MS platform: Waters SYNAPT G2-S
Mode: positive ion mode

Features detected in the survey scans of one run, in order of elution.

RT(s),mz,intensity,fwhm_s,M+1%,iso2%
425,518.3191,5.3e3,26,-,-
425,301.2153,5.0e3,21,-,-
425,447.1384,4.8e3,16,-,-
425,375.2217,4.7e3,16,-,-
425,344.1709,4.5e3,30,-,-
425,579.2904,4.4e3,47,-,-
425,796.5206,4.3e3,17,-,-
425,560.3073,3.9e3,25,-,-
425,186.0759,3.9e3,16,-,-
425,606.2933,3.6e3,17,-,-
425,246.1330,3.5e3,12,-,-
425,144.0654,3.5e3,16,-,-
425,582.2923,3.3e3,21,-,-
425,541.2541,3.1e3,21,-,-
425,544.3359,2.6e3,38,-,-
425,409.1816,2.1e3,34,-,-
425,213.1232,2.0e3,29,-,-
425,613.3006,1.8e3,17,-,-
425,451.2826,1.6e3,17,-,-
425,310.1999,1.2e3,42,-,-
425,545.2857,1.2e3,16,-,-
425,439.1951,1.1e3,21,-,-
425,123.0552,8.9e2,17,-,-
430,413.2645,1.0e4,26,-,-
430,832.2373,7.2e3,59,-,-
430,429.2387,6.9e3,14,-,-
430,292.2012,6.4e3,21,-,-
430,566.1638,6.0e3,26,-,-
430,567.1599,5.6e3,26,-,-
430,343.1641,4.7e3,29,-,-
430,468.2804,3.7e3,21,-,-
430,275.1749,3.1e3,26,-,-
430,758.4053,2.6e3,22,-,-
430,136.0758,2.5e3,45,-,-
430,391.2056,2.4e3,26,-,-
430,361.3651,2.0e3,117,-,-
430,204.1021,1.6e3,17,-,-
430,443.1648,1.4e3,29,-,-
430,326.3770,1.4e3,141,-,-
430,429.0865,1.2e3,59,-,-
430,589.2974,1.1e3,38,-,-
434,299.1369,7.1e3,21,-,-
434,461.2518,4.3e3,26,-,-
434,284.3305,3.1e3,172,-,-
434,593.2182,1.3e3,33,-,-
434,450.2666,8.3e2,29,-,-
439,306.0805,1.2e4,13,-,-
439,216.0544,1.0e4,13,-,-
439,132.1022,7.0e3,21,-,-
439,242.0996,6.0e3,13,-,-
439,159.0651,4.4e3,17,-,-
439,223.1074,4.2e3,13,-,-
439,189.1339,3.4e3,29,-,-
442,273.1205,8.6e3,17,-,-
442,235.1656,4.7e3,17,-,-
442,213.1575,3.0e3,17,-,-
442,114.0509,2.0e3,17,-,-
442,169.1001,8.0e2,29,-,-
442,415.0341,6.6e2,25,-,-
447,413.2652,7.6e3,16,-,-
447,133.0319,6.7e3,12,-,-
447,429.2385,6.0e3,16,-,-
447,556.2506,1.9e3,45,-,-
447,247.1682,1.5e3,29,-,-
447,183.1152,1.2e3,24,-,-
447,513.2931,1.1e3,49,-,-
447,147.1169,8.6e2,24,-,-
447,105.0704,7.2e2,16,-,-
447,237.1623,6.1e2,24,-,-
447,136.0617,5.4e2,32,-,-
451,412.2816,1.1e4,25,-,-
451,240.1088,8.2e3,12,-,-
451,307.0421,8.0e3,17,-,-
451,196.0828,4.5e3,12,-,-
451,305.1242,4.0e3,20,-,-
451,430.2934,3.9e3,17,-,-
451,238.0926,3.5e3,12,-,-
451,339.2671,2.9e3,17,-,-
451,603.2397,2.5e3,12,-,-
451,161.1325,2.0e3,20,-,-
451,220.0829,2.0e3,12,-,-
451,150.0579,1.9e3,17,-,-
451,195.1149,1.7e3,17,-,-
451,221.1534,1.6e3,20,-,-
451,520.2662,1.6e3,25,-,-
451,135.1171,1.6e3,29,-,-
451,359.1304,1.5e3,21,-,-
451,524.3633,1.4e3,37,-,-
451,447.2554,1.3e3,24,-,-
451,321.2565,1.2e3,20,-,-
451,168.0877,1.2e3,20,-,-
451,149.1327,5.9e2,20,-,-
454,243.0945,1.1e3,37,-,-
454,611.1821,1.0e3,66,-,-
454,536.1635,6.9e2,24,-,-
467,108.0114,1.1e4,17,-,-
467,163.9776,1.0e4,13,-,-
467,539.0183,9.9e3,13,-,-
467,141.0483,9.0e3,17,10,-
467,398.0329,5.7e3,25,-,-
467,795.0545,5.1e3,21,-,-
467,771.3769,4.7e3,17,-,-
467,618.3813,3.3e3,12,-,-
467,479.2596,2.1e3,24,-,-
467,504.2706,1.4e3,41,-,-
467,588.3282,1.2e3,29,-,-
467,809.2832,1.1e3,17,-,-
467,760.3777,8.7e2,20,-,-
467,675.3095,7.9e2,20,-,-
471,148.0040,4.5e3,13,-,-
471,276.1798,4.3e3,12,-,-
471,565.2384,4.0e3,38,-,-
471,769.3622,3.8e3,25,-,-
471,641.3143,2.1e3,13,-,-
471,330.0582,1.8e3,12,-,-
471,315.2321,1.7e3,21,-,-
471,294.9992,1.3e3,38,-,-
471,297.2195,1.2e3,21,-,-
471,774.3633,1.1e3,24,-,-
471,486.5017,1.0e3,63,-,-
471,487.3033,8.4e2,25,-,-
471,633.2992,7.8e2,29,-,-
471,357.2105,7.6e2,41,-,-
471,515.5365,7.1e2,58,-,-
471,147.9914,6.2e2,17,-,-
476,400.2677,1.1e4,16,-,-
476,636.3147,4.9e3,12,-,-
476,208.1691,4.7e3,29,-,-
476,505.2717,2.7e3,20,-,-
476,178.1435,2.3e3,34,-,-
476,290.2066,1.7e3,29,-,-
476,272.1975,1.6e3,26,-,-
476,222.1700,1.1e3,24,-,-
476,346.3079,8.8e2,34,-,-
476,566.2518,5.7e2,21,-,-
479,444.1612,1.1e4,17,-,-
479,157.0972,7.9e3,25,-,-
479,282.0666,4.5e3,24,-,-
479,428.1871,3.1e3,12,-,-
479,385.2794,2.7e3,21,-,-
479,606.2823,2.7e3,17,-,-
479,212.1034,2.1e3,17,-,-
479,439.0997,2.0e3,17,-,-
479,226.1434,1.4e3,37,-,-
479,624.2900,1.3e3,17,-,-
479,549.2649,1.3e3,24,-,-
479,446.1637,1.3e3,12,-,-
479,721.5051,1.2e3,21,-,-
479,558.2931,1.1e3,24,-,-
479,348.3245,9.4e2,38,-,-
479,249.1343,8.3e2,33,-,-
479,839.8325,7.8e2,29,-,-
479,540.2765,7.4e2,29,-,-
479,518.2391,5.8e2,24,-,-
483,233.0629,6.7e3,29,-,-
483,467.3127,2.3e3,43,-,-
483,560.3014,1.0e3,16,-,-
483,365.1556,8.9e2,49,-,-
488,364.9032,9.4e3,29,-,-
488,265.1112,8.0e3,17,-,-
488,511.8985,4.7e3,38,-,-
488,674.8676,4.1e3,34,-,-
488,821.8661,2.7e3,34,-,-
488,366.9010,2.5e3,38,-,-
488,642.9213,2.5e3,38,-,-
488,463.1447,2.4e3,21,-,-
488,676.8653,2.4e3,34,-,-
488,660.8900,2.2e3,34,-,-
488,805.8895,2.2e3,34,-,-
488,174.1124,2.1e3,16,-,-
488,837.8412,1.8e3,29,-,-
488,513.8973,1.6e3,34,-,-
488,807.8862,1.4e3,34,-,-
488,319.1388,1.3e3,24,-,-
488,799.8744,1.1e3,29,-,-
488,836.2369,1.0e3,33,-,-
492,182.0811,8.6e3,21,-,-
492,348.9293,7.3e3,34,-,-
492,261.0481,5.0e3,13,-,-
492,495.9242,4.9e3,29,-,-
492,701.3297,4.6e3,21,-,-
492,658.8948,4.4e3,38,-,-
492,591.3124,4.2e3,17,-,-
492,571.3018,4.2e3,13,-,-
492,600.2990,4.0e3,21,-,-
492,332.9559,4.0e3,42,-,-
492,281.0494,3.0e3,29,-,-
492,762.3955,2.8e3,13,-,-
492,255.1444,2.7e3,29,-,-
492,479.9512,2.2e3,24,-,-
492,636.9045,2.1e3,21,-,-
492,350.9270,1.9e3,34,-,-
492,141.0664,1.7e3,34,-,-
492,497.9226,1.5e3,38,-,-
492,783.9006,1.4e3,17,-,-
496,307.1901,1.1e4,17,-,-
496,469.1814,7.3e3,17,-,-
496,430.1546,7.2e3,17,-,-
496,185.9596,6.5e3,59,-,-
496,163.9688,5.2e3,46,-,-
496,271.1687,3.4e3,17,-,-
496,134.1177,3.2e3,29,-,-
496,453.2068,3.2e3,51,-,-
496,169.9858,2.9e3,46,-,-
496,319.2413,2.5e3,12,-,-
496,310.9650,2.2e3,29,-,-
496,489.9079,2.2e3,22,-,-
496,674.3631,2.0e3,17,-,-
496,457.9626,1.8e3,17,-,-
496,159.1168,1.5e3,21,-,-
496,606.2929,1.0e3,24,-,-
496,245.1510,9.7e2,24,-,-
500,288.9851,1.2e4,21,-,-
500,117.1024,9.7e3,21,-,-
500,289.1790,8.4e3,21,-,-
500,609.2654,3.9e3,33,-,-
500,833.0096,3.6e3,25,-,-
500,435.9796,3.1e3,21,-,-
500,473.9338,2.9e3,26,-,-
500,273.0052,2.9e3,14,-,-
500,686.0083,2.8e3,21,-,-
500,848.9856,2.7e3,21,-,-
500,451.9522,2.6e3,22,-,-
500,642.3385,2.2e3,14,-,-
500,129.1387,1.2e3,29,-,-
505,191.1388,1.2e4,33,-,-
505,350.2273,1.2e4,38,-,-
505,205.0680,1.1e4,25,-,-
505,811.0282,1.1e4,21,-,-
505,188.1391,9.2e3,26,-,-
505,163.9774,9.2e3,16,-,-
505,246.1807,9.1e3,47,-,-
505,789.0437,8.0e3,16,-,-
505,421.1828,7.5e3,21,-,-
505,539.0182,6.1e3,16,-,-
505,308.2170,6.0e3,30,-,-
505,273.0177,4.9e3,16,-,-
505,344.0314,4.7e3,37,-,-
505,294.1537,4.7e3,21,-,-
505,795.0544,4.6e3,21,-,-
505,813.0242,4.3e3,12,-,-
505,475.1689,4.2e3,35,-,-
505,523.0433,4.2e3,16,-,-
505,411.1622,4.1e3,47,-,-
505,505.7731,4.1e3,38,68,-
505,375.2229,4.1e3,33,-,-
505,833.2376,3.9e3,46,76,-
505,415.9976,3.7e3,12,-,-
505,148.0035,3.3e3,17,-,-
505,512.2123,3.2e3,21,-,-
505,455.2819,2.5e3,21,-,-
505,383.2271,2.4e3,16,-,-
509,130.0862,1.1e4,38,-,-
509,206.1020,1.0e4,21,-,-
509,482.1994,9.0e3,21,-,-
509,188.0914,7.1e3,21,-,-
509,132.1020,6.6e3,30,-,-
509,398.0251,6.5e3,25,-,-
509,341.1213,5.4e3,21,-,-
509,796.9018,4.6e3,21,126,-
509,148.0965,4.5e3,21,-,-
509,212.1274,4.5e3,21,-,-
509,448.2566,4.5e3,21,-,-
509,571.8335,4.2e3,33,74,-
509,350.1191,3.6e3,26,-,-
509,456.1797,3.5e3,21,-,-
509,452.1887,3.5e3,21,-,-
509,381.1516,2.7e3,16,-,-
509,282.1535,2.6e3,33,-,-
509,666.3286,2.5e3,12,-,-
509,508.2133,2.2e3,16,-,-
509,593.2753,2.0e3,30,-,-
513,617.3586,1.0e4,16,-,-
513,310.1272,9.3e3,30,32,-
513,371.1315,8.1e3,30,-,-
513,797.4135,7.1e3,26,-,-
513,717.3145,6.1e3,25,-,-
513,835.3702,5.9e3,21,-,-
513,308.0899,4.8e3,51,-,-
513,583.2458,4.6e3,17,-,-
513,555.2540,3.6e3,25,-,-
513,483.2199,3.5e3,35,-,-
513,127.0388,3.1e3,26,-,-
513,243.0949,2.2e3,21,-,-
513,608.2883,2.0e3,42,-,-
518,144.1018,7.4e3,35,-,-
518,187.0782,5.9e3,17,-,-
518,640.2675,5.7e3,17,-,-
518,292.1172,5.6e3,25,-,-
518,412.1578,5.6e3,25,-,-
518,184.0729,4.3e3,35,-,-
518,438.1720,3.0e3,21,-,-
518,497.2298,2.6e3,26,-,-
518,718.3292,2.3e3,25,-,-
518,739.3372,2.3e3,30,-,-
518,568.3386,1.8e3,35,-,-
521,307.0428,9.7e3,66,-,-
521,162.1124,9.6e3,25,-,-
521,419.1410,9.2e3,17,-,-
521,486.3194,8.8e3,22,-,-
521,407.0744,7.1e3,17,-,-
521,162.0760,6.4e3,26,-,-
521,430.3004,5.9e3,22,-,-
521,404.2848,5.7e3,30,-,-
521,429.1599,5.4e3,30,-,-
521,592.2077,5.3e3,30,-,-
521,576.2326,5.2e3,30,-,-
521,534.2932,4.9e3,47,-,-
521,291.0689,4.5e3,21,-,-
521,539.2210,3.6e3,25,-,-
521,518.3182,3.3e3,30,-,-
521,828.2957,3.1e3,38,-,-
521,837.3889,2.4e3,30,-,-
521,126.0549,2.0e3,25,-,-
526,118.0863,1.2e4,26,-,-
526,244.0787,1.2e4,17,-,-
526,116.0706,9.6e3,26,-,-
526,698.3650,9.3e3,17,-,-
526,227.1131,7.7e3,14,-,-
526,342.1384,7.4e3,17,-,-
526,260.1965,7.3e3,35,-,-
526,196.0953,4.7e3,34,-,-
526,535.2239,3.0e3,22,-,-
526,310.1753,2.6e3,38,-,-
526,246.0957,2.6e3,17,-,-
530,241.1542,1.2e4,64,-,-
530,567.3828,8.2e3,25,-,-
530,308.1119,7.6e3,16,-,-
530,249.1334,6.4e3,21,-,-
530,240.2317,4.8e3,38,-,-
530,497.2707,2.9e3,21,-,-
530,192.1225,2.4e3,46,-,-
535,149.0139,1.0e4,17,-,-
535,130.0500,9.1e3,25,-,-
535,245.1073,8.0e3,21,-,-
535,370.0996,5.2e3,21,-,-
535,777.2948,3.4e3,42,-,-
535,312.1115,3.0e3,25,-,-
535,113.1074,2.7e3,17,-,-
539,436.0489,1.1e4,17,-,-
539,179.0481,8.7e3,17,-,-
539,392.0598,7.5e3,17,-,-
539,358.2214,7.4e3,16,-,-
539,228.0799,7.0e3,21,-,-
539,208.9781,6.6e3,21,-,-
539,408.0548,5.4e3,17,-,-
539,209.0380,5.0e3,21,-,-
539,166.9857,4.4e3,17,-,-
539,655.3178,2.4e3,59,-,-
542,239.1135,8.1e3,25,-,-
542,235.1186,3.9e3,16,-,-
542,686.1993,3.9e3,59,49,-
542,201.1162,3.2e3,21,-,-
542,242.1579,1.5e3,16,-,-
547,758.2189,1.1e4,26,72,64
547,832.2372,1.1e4,26,81,71
547,684.2003,7.1e3,47,-,-
547,195.9939,5.3e3,17,-,-
547,685.2009,5.1e3,33,-,-
547,283.1217,4.8e3,26,-,-
547,213.1233,4.7e3,47,-,-
547,208.1691,4.0e3,26,-,-
547,492.2571,3.1e3,16,-,-
547,355.0686,2.8e3,30,-,-
547,284.3302,2.3e3,47,-,-
547,281.0506,2.3e3,21,-,-
547,429.0879,1.4e3,21,-,-
547,361.3644,1.4e3,30,-,-
551,534.2924,4.7e3,30,-,-
551,355.2621,4.5e3,25,-,-
551,812.3377,3.0e3,14,-,-
551,409.2806,1.9e3,17,-,-
551,701.4053,1.6e3,17,-,-
551,776.3767,1.5e3,30,-,-
551,811.3133,1.1e3,17,-,-
556,241.9877,1.1e4,14,-,-
556,201.9336,7.9e3,25,-,-
556,623.2794,7.8e3,17,-,-
556,204.0323,6.1e3,14,-,-
556,381.2499,3.9e3,30,-,-
556,779.1492,3.8e3,17,65,-
556,365.1568,1.4e3,17,-,-
556,458.4713,1.3e3,33,-,-
556,483.2185,1.0e3,17,-,-
560,407.2040,7.1e3,30,-,-
560,156.0422,2.0e3,35,-,-
560,160.9017,1.3e3,21,-,-
560,240.2683,1.1e3,30,-,-
565,190.8909,7.6e3,26,-,-
565,224.8206,1.4e3,30,-,-
568,245.9425,1.1e4,38,-,-
568,746.6264,6.6e3,34,56,75
568,126.0227,6.1e3,42,-,-
568,310.0189,6.0e3,12,-,-
568,568.7037,4.4e3,30,-,-
568,311.9103,3.4e3,21,-,-
568,234.0429,2.9e3,33,-,-
568,222.8231,2.4e3,33,-,-
568,649.6530,1.8e3,25,-,-
572,486.8354,1.0e4,25,-,-
